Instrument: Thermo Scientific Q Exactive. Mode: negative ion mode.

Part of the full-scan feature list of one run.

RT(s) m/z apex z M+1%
193 124.007 2.4e7 1 2
193 187.097 6.8e5 1 10
193 135.030 4.1e5 - -
194 165.019 3.1e6 1 10
194 115.004 1.0e6 1 5
194 159.030 6.4e5 1 6
194 130.135 4.3e5 - -
195 119.976 1.0e6 - -
195 94.981 1.0e6 - -
196 224.023 3.0e6 - -
196 129.020 1.0e6 1 6
196 130.040 5.5e5 - -
198 159.066 3.7e5 - -
198 130.087 4.2e7 1 7
198 152.986 7.5e5 - -
201 155.002 2.4e6 1 3
201 126.905 7.1e5 - -
201 130.040 5.5e5 - -
202 255.233 1.4e6 - -
202 130.135 5.3e5 - -
203 212.090 4.9e5 - -
204 101.024 1.7e6 - -
204 311.169 4.9e5 1 19
205 145.014 6.5e6 1 6
206 130.135 5.3e5 1 7
209 130.040 4.9e5 1 8
210 130.040 4.9e5 - -
210 157.123 3.8e5 - -
211 283.264 8.0e5 - -
211 128.072 3.7e5 - -
212 148.044 2.0e6 1 6
212 130.135 3.6e5 - -
212 73.029 5.6e5 - -
216 130.135 4.1e5 1 7
216 130.040 3.9e5 - -
229 79.957 8.5e5 - -
230 124.052 5.6e5 - -
232 249.022 7.9e5 1 4
232 182.989 6.2e5 - -
232 124.007 4.7e7 1 0
232 125.011 9.9e5 - -
233 206.010 4.7e5 - -
233 125.007 4.2e5 - -
234 79.957 1.1e6 - -
235 271.004 9.5e5 - -
235 122.976 5.0e5 - -
237 180.067 3.2e6 - -
259 105.017 1.1e6 - -
260 225.015 6.5e5 1 8
260 104.021 5.0e5 - -
264 134.866 3.8e5 - -
264 119.976 3.7e6 1 3
264 119.017 7.8e5 1 4
264 126.905 6.7e5 - -
264 124.052 5.2e5 - -
265 179.038 4.4e5 1 8
265 116.072 2.9e7 1 0
265 208.985 4.4e5 - -
266 117.075 1.7e6 1 7
266 79.957 9.4e5 - -
266 145.051 5.2e5 - -
266 123.963 4.8e5 - -
269 146.908 4.0e5 - -
275 79.957 4.3e5 - -
277 126.905 4.4e5 - -
281 126.905 4.3e5 - -
283 146.966 1.5e6 - -
284 237.091 7.8e5 1 7
290 126.905 3.9e5 - -
297 126.905 3.7e5 - -
303 126.905 4.9e5 - -
305 126.905 5.7e5 - -
307 180.924 5.3e5 - -
307 371.160 4.0e5 - -
310 116.929 4.9e5 - -
310 185.076 1.0e7 1 0
310 248.072 7.4e6 - -
310 379.146 4.5e6 - -
310 221.053 4.0e6 - -
310 245.097 3.4e6 1 2
310 92.034 2.8e6 - -
310 132.868 2.4e6 - -
310 118.041 1.8e6 - -
310 223.050 1.3e6 - -
310 167.066 1.2e6 - -
310 378.149 1.1e6 - -
310 105.038 1.0e6 - -
310 149.055 8.5e5 - -
310 136.863 6.5e5 - -
310 90.019 3.7e5 - -
310 378.142 3.7e5 - -
311 74.024 1.8e6 - -
311 127.897 5.6e5 - -
311 184.073 4.7e5 - -
311 136.052 4.1e5 - -
311 123.049 1.1e6 - -
311 140.963 3.7e5 - -
312 123.902 3.7e6 1 3
312 117.020 9.5e5 1 5
313 86.000 1.6e6 - -
313 141.070 3.7e5 - -
317 140.964 4.0e5 1 6
318 125.900 2.1e6 - -
318 105.990 1.8e6 - -
323 141.071 4.1e5 - -
327 125.900 2.2e6 - -
327 134.865 1.8e6 - -
328 223.020 6.2e5 - -
328 155.874 4.8e5 - -
329 125.900 2.2e6 - -
329 201.025 1.1e6 - -
330 141.071 3.9e5 - -
330 140.964 3.9e5 - -
332 281.108 3.7e6 1 13
332 126.905 8.0e5 - -
332 251.097 5.5e5 - -
332 141.071 4.2e5 - -
332 157.053 1.2e6 - -
332 147.947 9.7e5 1 4
333 263.097 1.7e7 1 13
333 147.068 3.8e6 1 7
333 233.087 2.0e6 1 10
333 143.970 4.8e5 - -
334 238.994 2.0e6 1 7
334 314.980 3.8e5 - -
334 129.056 4.7e5 - -
335 548.899 3.0e6 1 13
335 336.971 2.8e6 - -
335 434.948 1.8e6 1 9
335 646.876 1.1e6 1 15
335 532.925 5.6e5 1 14
335 132.946 4.6e5 - -
335 506.888 3.8e5 - -
336 156.991 3.6e8 1 4
336 352.945 2.3e7 1 8
336 254.968 1.7e7 1 6
336 450.922 9.7e6 1 9
336 142.975 1.7e6 1 6
336 408.911 6.6e5 1 9
336 310.934 6.5e5 1 4
336 338.969 4.1e5 1 6
336 143.970 5.2e5 - -
337 156.928 3.7e6 - -
339 147.068 6.3e5 - -
339 141.070 3.8e5 - -
340 157.054 2.6e6 - -
340 156.928 1.9e6 1 5
341 140.964 4.0e5 - -
341 155.072 3.7e5 - -
341 113.061 3.7e5 - -
341 147.947 9.9e5 1 4
342 83.025 2.5e6 - -
342 126.905 9.6e5 - -
342 141.071 4.0e5 - -
344 157.055 6.3e5 - -
345 217.003 2.6e6 - -
345 123.902 2.2e6 1 1
345 105.990 1.6e6 - -
345 86.000 1.3e6 - -
345 132.868 1.2e6 - -
345 134.865 5.7e5 - -
345 180.923 3.8e5 - -
345 118.051 3.7e6 1 4
345 126.905 9.6e5 - -
345 112.986 6.3e5 - -
345 129.056 5.6e5 - -
345 105.017 5.3e5 - -
346 146.966 9.1e5 - -
347 119.017 2.0e6 1 4
347 203.029 5.7e5 - -
347 99.006 4.6e5 - -
347 113.061 3.6e5 - -
347 200.054 3.7e6 - -
347 320.997 2.9e6 1 7
347 403.000 2.5e6 1 13
347 143.991 2.3e6 - -
347 179.038 1.2e6 - -
348 141.072 2.2e6 - -
348 485.003 1.9e6 1 11
348 567.006 1.2e6 1 14
348 649.009 7.4e5 1 24
348 731.012 5.1e5 - -
348 140.992 4.4e5 - -
349 127.001 3.3e6 1 6
349 127.997 2.0e6 - -
349 140.965 4.5e5 - -
349 739.000 9.6e5 1 26
349 209.004 7.5e5 - -
350 838.043 2.4e6 - -
350 756.040 2.2e6 - -
350 879.545 1.1e6 2 156
350 291.007 9.9e5 - -
350 686.017 7.5e5 - -
350 715.540 6.5e5 - -
350 455.014 4.8e5 - -
350 537.016 3.6e5 - -
351 387.026 1.9e8 1 11
351 469.029 1.1e8 1 13
351 551.032 6.5e7 1 15
351 633.035 4.1e7 1 15
351 715.038 2.7e7 1 20
351 879.044 7.6e6 1 23
351 141.070 6.8e6 - -
351 387.267 1.1e6 1 8
351 373.010 7.9e5 - -
351 674.037 6.9e5 2 41
351 850.023 6.7e5 - -
351 727.019 6.5e5 - -
351 469.351 5.4e5 - -
351 891.024 5.4e5 - -
351 305.023 2.4e8 1 9
351 223.020 1.7e8 1 7
351 797.041 1.2e7 1 22
351 140.963 9.4e6 - -
351 961.046 3.8e6 1 25
351 797.543 8.6e5 - -
351 362.982 4.2e5 - -
352 920.045 1.8e6 2 59
352 386.782 1.4e6 - -
352 838.545 1.1e6 - -
352 468.703 7.3e5 1 10
352 961.548 6.6e5 2 144
352 550.617 4.1e5 - -
352 839.045 4.9e5 - -
352 932.025 4.2e5 2 101
353 141.071 5.0e6 - -
353 756.542 8.4e5 - -
354 222.913 1.6e6 - -
354 116.973 1.1e6 - -
354 768.020 5.9e5 2 56
354 141.017 8.7e8 1 5
355 305.197 9.1e5 - -
355 223.128 8.6e5 - -
355 387.274 6.0e5 - -
355 985.007 4.7e5 - -
356 903.005 8.3e5 1 28
356 528.066 4.7e5 - -
356 656.997 1.1e6 1 21
356 574.993 1.0e6 - -
356 410.987 8.9e5 - -
356 809.022 6.3e5 1 21
356 144.024 4.8e5 - -
356 645.016 4.0e5 2 59
357 141.033 8.2e5 - -
357 821.002 7.4e5 - -
357 509.021 7.9e5 - -
358 427.018 1.5e6 - -
358 141.070 9.1e6 1 4
358 345.016 2.5e6 - -
358 263.012 1.7e6 - -
358 119.017 9.9e5 - -
358 446.063 7.5e5 - -
359 282.057 9.1e5 - -
359 364.060 9.0e5 - -
359 492.990 7.2e5 - -
359 99.006 5.3e5 - -
359 222.915 9.3e5 - -
359 304.854 9.0e5 - -
359 138.988 4.3e5 - -
360 140.963 9.2e6 1 4
360 141.071 8.1e6 - -
360 200.054 4.6e6 1 7
360 181.009 1.0e6 - -
360 386.784 5.0e5 - -
362 381.009 3.8e5 - -
363 181.009 1.0e6 - -
363 83.025 6.8e5 - -
363 99.006 6.7e5 - -
363 105.989 5.0e5 - -
365 141.071 4.8e6 - -
366 99.006 5.8e5 - -
366 86.000 4.1e5 - -
366 390.001 4.6e5 - -
367 119.017 2.3e6 1 4
367 179.038 1.6e6 - -
367 113.061 4.1e5 - -
367 140.964 3.9e6 - -
367 141.071 3.8e6 - -
367 143.991 3.6e6 1 2
367 118.051 3.4e6 1 4
367 156.028 1.1e6 1 6
367 299.006 4.8e5 - -
368 203.029 1.4e6 - -
368 155.071 3.8e5 - -
369 99.006 6.5e5 - -
369 147.947 1.1e6 - -
369 279.092 7.1e5 1 13
370 149.945 5.1e5 - -
370 126.905 1.3e6 - -
373 146.966 6.1e6 - -
373 156.991 1.8e6 - -
373 104.021 4.2e5 - -
374 74.024 1.1e6 1 3
374 125.899 6.9e5 - -
374 116.929 5.5e5 - -
375 105.017 8.3e5 - -
376 86.000 1.1e6 - -
376 160.935 4.1e5 - -
376 134.866 3.9e5 - -
376 105.990 1.4e6 - -
377 114.936 4.5e5 - -
380 125.900 2.3e6 - -
381 141.071 8.8e5 - -
381 188.056 5.0e5 1 7
382 227.065 5.2e5 1 9
383 127.051 4.5e5 - -
384 145.062 5.6e6 1 6
384 195.051 2.3e6 1 6
384 141.070 7.8e5 - -
384 128.035 4.7e5 - -
384 87.009 4.3e5 - -
385 140.963 6.6e5 - -
385 136.863 5.7e5 - -
386 217.003 3.2e6 1 6
386 134.865 1.3e6 - -
386 201.025 1.2e6 1 6
386 180.924 7.8e5 - -
386 125.900 3.3e6 - -
386 132.868 2.1e6 - -
387 117.020 6.3e6 1 5
387 155.874 5.7e5 - -
387 114.936 4.4e5 - -
388 141.071 6.8e5 - -
390 140.964 5.9e5 - -
393 104.035 3.0e6 - -
394 145.014 1.3e7 1 6
394 101.024 3.1e6 1 4
399 141.071 3.7e5 1 5
399 140.963 3.8e5 - -
401 126.905 6.6e5 - -
402 103.004 4.4e5 1 4
402 114.936 4.4e5 - -
403 182.989 4.6e5 - -
404 115.004 1.9e6 1 5
404 140.963 3.7e5 - -
405 126.905 6.4e5 - -
405 141.071 3.7e5 - -
405 316.117 2.2e6 - -
406 165.019 3.7e5 - -
407 242.080 8.7e5 1 8
408 174.088 4.9e5 - -
410 131.083 6.0e5 1 6
410 141.071 3.6e5 - -
410 140.963 3.7e5 - -
414 251.071 1.8e6 1 8
422 214.049 2.3e6 - -
423 131.035 3.6e5 - -
425 188.056 2.8e6 1 7
426 401.130 1.0e6 - -
431 73.029 9.9e5 1 3
431 117.020 8.7e6 1 4
431 179.056 1.2e6 1 8
431 239.077 7.7e5 1 8
435 147.030 1.0e6 1 6
435 161.046 3.8e5 - -
438 171.958 6.3e5 - -
438 223.798 3.7e5 - -
439 155.874 4.1e5 - -
440 146.908 8.0e5 - -
440 148.906 3.9e5 - -
441 123.902 8.1e6 1 1
441 127.897 1.2e6 - -
442 114.936 7.7e5 - -
444 103.004 7.1e5 1 4
449 146.046 1.7e7 1 6
449 102.056 2.1e6 - -
449 168.028 6.0e5 1 8
449 128.035 2.1e6 1 5
450 98.025 5.0e6 1 4
453 307.080 1.3e6 - -
456 306.077 1.4e7 1 11
456 328.059 9.9e5 1 10
457 133.014 3.1e7 1 5
457 115.004 1.8e6 - -
457 136.024 1.0e6 1 2
462 114.936 4.5e5 - -
465 132.030 1.1e6 - -
475 160.062 4.8e5 1 7
488 155.874 3.6e5 - -
496 125.900 5.1e6 - -
496 114.936 6.4e5 - -
498 403.556 3.8e5 - -
503 171.958 6.6e5 - -
503 134.865 4.2e5 - -
504 96.960 7.8e6 - -
504 132.868 8.0e5 - -
507 154.062 4.0e5 - -
508 147.947 7.9e5 - -
516 382.550 1.3e6 2 23
518 606.074 4.8e5 1 18
522 333.059 4.6e5 1 8
523 662.102 9.3e5 1 20
532 126.905 5.6e5 - -
535 173.009 1.4e6 1 6
535 143.916 5.0e5 - -
535 129.020 4.5e5 1 5
537 119.035 1.2e6 1 4
537 99.926 6.4e5 - -
537 125.900 1.4e6 - -
544 134.895 4.8e5 - -
